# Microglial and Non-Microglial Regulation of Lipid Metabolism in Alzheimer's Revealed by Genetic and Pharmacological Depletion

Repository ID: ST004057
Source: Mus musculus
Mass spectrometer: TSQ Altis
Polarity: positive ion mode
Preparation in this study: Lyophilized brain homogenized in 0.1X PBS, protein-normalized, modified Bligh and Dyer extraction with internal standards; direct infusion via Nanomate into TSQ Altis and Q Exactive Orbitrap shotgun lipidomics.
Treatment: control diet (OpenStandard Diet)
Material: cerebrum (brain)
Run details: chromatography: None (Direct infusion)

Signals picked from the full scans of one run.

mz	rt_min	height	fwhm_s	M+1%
996.5	0.92	2.0e5	10	-
615.2	0.92	1.7e5	7	-
612.1	0.92	1.3e5	26	-
684.3	0.92	9.8e4	4	-
925.7	0.94	2.1e5	30	-
749.8	0.94	2.1e5	8	-
991.6	0.94	2.0e5	28	-
984.8	0.94	1.9e5	8	-
906.4	0.94	1.8e5	6	-
624.8	0.94	1.7e5	18	-
616.0	0.94	1.6e5	8	-
634.8	0.94	1.4e5	5	-
673.4	0.95	5.0e5	4	-
920.7	0.95	2.5e5	19	-
995.9	0.95	2.4e5	22	88
894.7	0.95	2.3e5	35	-
964.5	0.95	2.2e5	36	-
997.6	0.95	2.1e5	10	-
986.5	0.95	2.0e5	27	-
927.8	0.95	2.0e5	9	-
745.1	0.95	1.9e5	11	-
672.4	0.95	1.7e5	14	-
727.0	0.96	2.4e5	10	-
918.1	0.96	2.1e5	9	-
655.1	0.96	2.1e5	9	-
963.9	0.96	1.8e5	10	-
627.7	0.96	1.8e5	25	-
712.8	0.98	2.2e5	9	-
924.7	0.98	1.8e5	12	-
705.8	0.98	1.6e5	8	-
912.4	0.99	3.6e5	9	-
936.6	0.99	2.5e5	36	-
927.5	0.99	2.3e5	49	-
954.1	0.99	2.2e5	11	-
921.6	0.99	2.2e5	17	-
967.6	0.99	2.1e5	27	-
868.9	0.99	2.0e5	11	-
999.4	0.99	1.9e5	25	-
905.2	0.99	1.8e5	7	-
847.1	0.99	1.7e5	10	-
671.2	0.99	1.7e5	23	-
619.8	0.99	1.5e5	25	-
865.5	1.00	3.1e5	42	-
947.6	1.00	2.1e5	10	-
665.4	1.00	1.5e5	10	-
606.0	1.00	1.2e5	10	-
990.7	1.02	3.2e5	9	-
896.3	1.02	3.0e5	12	-
972.6	1.02	2.7e5	38	-
992.3	1.02	2.5e5	33	-
919.1	1.02	2.3e5	22	-
944.7	1.02	2.2e5	15	-
956.8	1.02	2.2e5	19	-
966.4	1.02	2.1e5	19	-
975.9	1.02	2.1e5	5	-
928.1	1.02	2.0e5	13	-
993.7	1.02	1.9e5	6	-
609.3	1.02	1.4e5	7	-
876.1	1.03	2.8e5	10	-
968.3	1.03	2.3e5	23	-
629.0	1.03	2.3e5	10	-
689.0	1.03	2.3e5	20	-
894.3	1.03	2.2e5	40	-
908.0	1.03	2.1e5	10	-
603.4	1.03	2.0e5	50	-
934.6	1.03	2.0e5	10	-
981.6	1.03	1.9e5	23	-
636.6	1.03	1.6e5	22	-
626.8	1.03	1.0e5	9	-
601.3	1.04	2.6e5	21	-
930.6	1.04	2.4e5	18	-
858.7	1.04	2.4e5	13	-
948.0	1.04	2.2e5	10	-
926.0	1.04	1.8e5	10	-
973.2	1.06	3.4e5	17	-
903.9	1.06	2.2e5	5	-
677.3	1.06	1.8e5	6	-
927.0	1.06	1.7e5	12	-
845.2	1.06	1.3e5	6	-
976.9	1.07	1.8e5	14	-
620.7	1.07	1.2e5	10	-
940.9	1.08	3.0e5	9	-
856.3	1.08	2.7e5	12	-
678.6	1.08	2.6e5	4	-
688.1	1.08	2.2e5	10	-
615.6	1.08	1.8e5	18	-
907.2	1.08	1.7e5	7	-
750.7	1.10	5.8e5	10	-
913.3	1.10	2.5e5	20	-
939.6	1.10	2.5e5	65	-
667.4	1.10	2.2e5	28	-
991.9	1.10	2.0e5	30	-
846.2	1.10	1.7e5	4	-
937.4	1.11	2.4e5	16	-
718.2	1.11	2.0e5	6	-
648.4	1.11	2.0e5	21	-
889.2	1.11	2.0e5	13	-
706.2	1.11	1.7e5	6	-
995.7	1.11	1.5e5	6	-
942.2	1.11	1.4e5	3	-
617.5	1.12	3.1e5	4	-
933.6	1.12	2.6e5	6	-
863.2	1.12	2.2e5	4	-
868.9	1.12	2.2e5	11	-
905.4	1.12	2.0e5	12	-
893.6	1.14	2.6e5	38	-
870.0	1.14	2.5e5	18	-
987.4	1.14	2.1e5	26	-
997.2	1.14	1.7e5	6	-
703.9	1.14	1.6e5	8	-
666.2	1.14	1.1e5	11	-
935.9	1.15	3.1e5	9	-
895.1	1.15	2.1e5	6	-
915.5	1.16	2.8e5	14	-
902.4	1.16	2.4e5	18	-
652.5	1.16	2.0e5	32	-
967.9	1.16	1.8e5	6	-
661.2	1.16	1.7e5	4	-
640.0	1.16	1.5e5	19	-
637.0	1.16	1.5e5	18	-
876.1	1.18	2.7e5	11	-
877.8	1.18	2.4e5	8	-
879.2	1.18	2.3e5	18	-
934.4	1.18	2.2e5	20	-
670.8	1.18	2.1e5	4	-
667.0	1.18	2.0e5	7	-
642.2	1.18	1.3e5	32	-
644.1	1.18	9.7e4	5	-
962.4	1.19	2.3e5	40	-
982.7	1.19	2.1e5	14	-
602.6	1.19	1.8e5	22	-
610.5	1.19	1.6e5	58	-
899.0	1.20	3.7e5	9	-
730.9	1.20	3.4e5	8	-
828.0	1.20	3.3e5	4	-
966.8	1.20	2.1e5	10	-
995.9	1.20	2.0e5	10	-
714.2	1.20	1.9e5	11	-
703.0	1.20	1.8e5	8	-
662.6	1.20	1.7e5	12	-
963.1	1.20	1.7e5	16	-
944.8	1.20	1.4e5	5	-
620.3	1.20	1.4e5	8	-
959.6	1.22	2.3e5	29	81
984.4	1.22	2.1e5	30	-
614.3	1.22	1.7e5	9	-
611.0	1.22	1.6e5	13	-
687.6	1.23	2.9e5	56	-
926.5	1.23	2.4e5	27	-
916.3	1.23	2.2e5	10	-
718.1	1.23	2.2e5	5	-
893.8	1.23	2.0e5	15	-
720.0	1.23	2.0e5	14	-
652.4	1.23	1.8e5	14	-
639.0	1.23	1.6e5	17	-
750.4	1.24	6.2e5	21	-
902.1	1.24	2.5e5	6	-
891.8	1.24	2.3e5	11	-
867.4	1.24	2.1e5	13	-
917.0	1.24	2.0e5	6	-
921.9	1.24	1.8e5	14	-
638.3	1.24	1.7e5	20	-
628.1	1.24	1.3e5	17	-
904.6	1.26	3.0e5	30	-
958.6	1.26	2.9e5	6	-
688.6	1.26	2.5e5	18	-
917.8	1.26	2.2e5	19	-
975.3	1.26	2.0e5	10	-
648.0	1.26	1.9e5	22	-
676.8	1.26	1.9e5	20	-
664.3	1.26	1.5e5	9	-
971.8	1.27	2.7e5	25	-
888.3	1.27	2.4e5	7	-
721.1	1.27	2.2e5	8	-
690.7	1.27	2.1e5	20	-
641.4	1.27	1.8e5	63	-
611.5	1.27	1.6e5	28	-
666.5	1.27	1.5e5	7	-
900.8	1.28	3.1e5	8	-
911.7	1.28	2.7e5	59	-
968.1	1.28	2.2e5	9	-
994.4	1.28	1.9e5	19	-
615.9	1.28	1.6e5	6	-
636.1	1.28	1.3e5	12	-
947.2	1.30	2.4e5	9	81
883.3	1.30	2.0e5	11	-
909.0	1.30	1.9e5	15	-
929.8	1.30	1.9e5	6	-
609.7	1.30	1.8e5	41	-
671.5	1.30	1.8e5	14	-
715.0	1.30	1.6e5	6	-
603.2	1.30	1.5e5	18	-
626.5	1.30	1.5e5	13	-
650.4	1.30	1.4e5	24	-
690.0	1.31	2.6e5	23	-
677.3	1.31	2.4e5	14	-
728.3	1.31	2.4e5	29	-
878.1	1.31	2.3e5	39	-
943.9	1.31	2.2e5	19	-
935.5	1.31	2.1e5	34	-
981.6	1.31	1.9e5	30	-
663.0	1.31	1.5e5	23	-
906.3	1.32	3.1e5	5	-
938.6	1.32	2.6e5	14	-
969.5	1.32	2.6e5	74	-
963.5	1.32	2.4e5	17	-
718.7	1.32	2.3e5	16	-
687.2	1.32	2.3e5	21	-
991.3	1.32	2.1e5	27	-
960.8	1.32	2.1e5	51	86
983.1	1.32	1.9e5	4	-
616.8	1.32	1.8e5	10	-
826.2	1.34	3.1e5	7	-
955.0	1.34	2.7e5	10	-
986.8	1.34	2.1e5	14	-
974.7	1.34	1.8e5	7	-
607.9	1.34	1.4e5	12	-
663.9	1.34	1.4e5	6	-
874.9	1.35	2.7e5	16	-
931.4	1.35	2.2e5	45	-
944.4	1.35	2.1e5	17	-
904.9	1.35	2.0e5	17	-
869.3	1.35	1.7e5	10	-
685.8	1.35	1.7e5	11	-
925.4	1.35	1.7e5	8	-
891.1	1.35	1.7e5	6	-
746.0	1.36	3.9e5	8	-
992.5	1.36	2.4e5	30	82
980.9	1.36	2.4e5	36	-
922.4	1.36	2.1e5	22	-
905.7	1.36	1.9e5	4	-
662.2	1.36	1.6e5	4	-
610.0	1.36	1.3e5	19	-
721.5	1.38	3.2e5	35	-
884.3	1.38	3.0e5	13	-
970.4	1.38	2.4e5	24	-
961.6	1.38	2.4e5	37	92
876.9	1.38	2.4e5	11	-
640.7	1.38	1.6e5	51	-
619.8	1.38	1.6e5	15	-
717.1	1.39	2.9e5	26	-
711.8	1.39	2.8e5	10	-
911.7	1.39	2.6e5	29	-
925.6	1.39	2.5e5	25	-
950.9	1.39	2.4e5	26	84
880.3	1.39	2.3e5	34	-
989.3	1.39	2.2e5	11	-
965.9	1.39	2.2e5	10	-
648.7	1.39	2.2e5	6	-
948.5	1.39	2.2e5	11	-
986.2	1.39	2.0e5	19	-
910.9	1.39	2.0e5	14	-
751.2	1.40	4.1e5	8	-
601.3	1.40	2.7e5	30	-
894.2	1.40	2.5e5	10	-
688.1	1.40	2.4e5	10	-
887.4	1.40	2.3e5	14	-
872.1	1.40	2.3e5	10	-
969.1	1.40	2.2e5	10	91
975.9	1.40	2.0e5	8	-
907.2	1.40	1.5e5	12	-
644.9	1.40	1.4e5	7	-
886.2	1.42	2.4e5	8	-
889.4	1.42	2.4e5	17	-
927.3	1.42	2.4e5	8	-
719.9	1.42	2.0e5	8	-
618.0	1.42	1.9e5	13	-
625.7	1.42	1.5e5	4	-
895.2	1.43	2.7e5	27	-
883.5	1.43	2.7e5	44	-
954.5	1.43	2.6e5	29	-
946.6	1.43	2.5e5	41	-
726.8	1.43	2.1e5	10	-
603.9	1.43	2.0e5	12	-
929.1	1.43	1.9e5	9	-
615.0	1.43	1.9e5	19	-
666.1	1.43	1.3e5	10	-
614.1	1.43	1.3e5	22	-
910.5	1.44	2.7e5	58	-
917.6	1.44	2.5e5	26	-
667.1	1.44	2.4e5	17	-
892.3	1.44	2.1e5	24	-
659.8	1.44	2.0e5	34	-
715.2	1.44	1.9e5	10	-
706.2	1.44	1.8e5	10	-
668.8	1.44	1.5e5	5	-
828.8	1.46	3.6e5	10	-
857.9	1.46	2.6e5	16	-
881.2	1.46	2.1e5	6	-
651.9	1.46	1.8e5	10	-
616.4	1.46	1.7e5	49	-
635.0	1.46	1.7e5	34	-
968.2	1.47	2.0e5	9	-
649.9	1.47	1.5e5	6	-
729.2	1.48	2.2e5	23	-
891.3	1.48	2.1e5	6	-
607.7	1.48	1.6e5	18	-
626.1	1.48	1.3e5	5	-
750.7	1.50	5.6e5	21	-
945.8	1.50	2.4e5	26	81
964.3	1.50	2.2e5	11	-
926.8	1.50	2.0e5	9	-
924.8	1.51	2.2e5	6	-
984.2	1.51	2.1e5	10	-
720.3	1.51	1.8e5	10	-
859.1	1.51	1.5e5	6	-
913.8	1.52	5.0e5	24	-
940.2	1.52	2.7e5	15	-
601.6	1.52	2.6e5	17	-
973.6	1.52	2.2e5	34	-
931.0	1.52	2.2e5	12	-
870.8	1.52	2.1e5	4	-
955.0	1.52	1.9e5	6	-
618.4	1.52	1.8e5	19	-
926.1	1.52	1.7e5	4	-
620.3	1.52	1.6e5	10	-
897.7	1.54	4.9e5	11	-
608.7	1.54	2.2e5	6	-
609.2	1.54	2.0e5	24	-
616.8	1.54	1.6e5	8	-
884.7	1.55	3.2e5	26	-
728.5	1.55	2.7e5	27	-
971.3	1.55	2.6e5	7	-
867.6	1.55	2.5e5	24	-
893.5	1.55	2.4e5	10	-
976.2	1.55	2.3e5	7	79
996.9	1.55	2.3e5	17	-
958.4	1.55	2.1e5	7	-
704.8	1.56	3.0e5	12	-
888.3	1.56	2.6e5	15	-
874.4	1.56	2.6e5	45	-
903.6	1.56	2.5e5	44	-
866.8	1.56	2.4e5	18	-
938.9	1.56	2.2e5	31	-
603.4	1.56	2.2e5	15	-
676.9	1.56	2.1e5	5	-
909.1	1.56	1.9e5	18	-
844.2	1.56	1.8e5	10	-
650.8	1.56	1.2e5	18	-
632.6	1.58	4.3e5	4	-
707.5	1.58	3.1e5	22	-
717.4	1.58	2.8e5	13	-
645.5	1.58	2.6e5	36	-
882.2	1.58	2.6e5	13	-
986.6	1.58	2.5e5	5	-
975.6	1.58	2.1e5	14	-
627.8	1.58	1.4e5	5	-
611.4	1.58	1.2e5	5	-
860.3	1.59	4.5e5	10	-
748.8	1.59	4.2e5	7	-
746.0	1.59	4.1e5	7	-
824.3	1.59	3.1e5	6	-
947.5	1.59	2.4e5	30	-
993.5	1.59	2.3e5	10	-
938.2	1.59	2.0e5	10	-
685.9	1.59	1.8e5	13	-
620.6	1.59	1.2e5	21	-
930.1	1.60	3.7e5	4	-
887.6	1.60	2.4e5	30	-
941.2	1.60	2.3e5	20	-
852.1	1.60	2.2e5	8	-
944.8	1.60	2.2e5	30	-
691.8	1.60	2.1e5	24	-
875.2	1.62	2.4e5	13	-
950.1	1.62	2.3e5	10	83
933.1	1.62	2.3e5	37	-
604.4	1.62	2.1e5	27	-
930.7	1.62	2.1e5	6	-
613.0	1.62	1.4e5	10	-
667.5	1.63	4.0e5	13	-
619.1	1.63	2.4e5	9	-
659.1	1.63	2.2e5	7	-
961.9	1.63	2.2e5	7	-
921.4	1.63	2.2e5	18	-
973.4	1.63	1.9e5	5	-
864.2	1.64	2.5e5	10	-
908.5	1.64	2.4e5	25	-
687.2	1.64	2.3e5	21	-
902.1	1.64	2.3e5	14	-
950.6	1.64	2.2e5	39	-
666.6	1.64	2.0e5	22	-
609.0	1.64	1.7e5	7	-
710.9	1.66	5.1e5	6	44
974.0	1.66	2.5e5	6	-
902.5	1.66	2.2e5	7	-
979.4	1.66	2.0e5	9	-
638.4	1.66	1.4e5	26	-
658.6	1.66	1.4e5	5	-
642.5	1.66	1.4e5	42	-
869.6	1.67	3.2e5	107	-
990.2	1.67	2.5e5	20	-
621.6	1.67	2.1e5	5	-
994.0	1.67	2.0e5	22	-
625.3	1.67	1.7e5	17	-
730.2	1.68	3.9e5	20	-
970.0	1.68	3.1e5	14	-
898.0	1.68	3.0e5	26	-
913.1	1.68	3.0e5	26	-
968.5	1.68	2.5e5	17	-
930.4	1.68	2.4e5	22	-
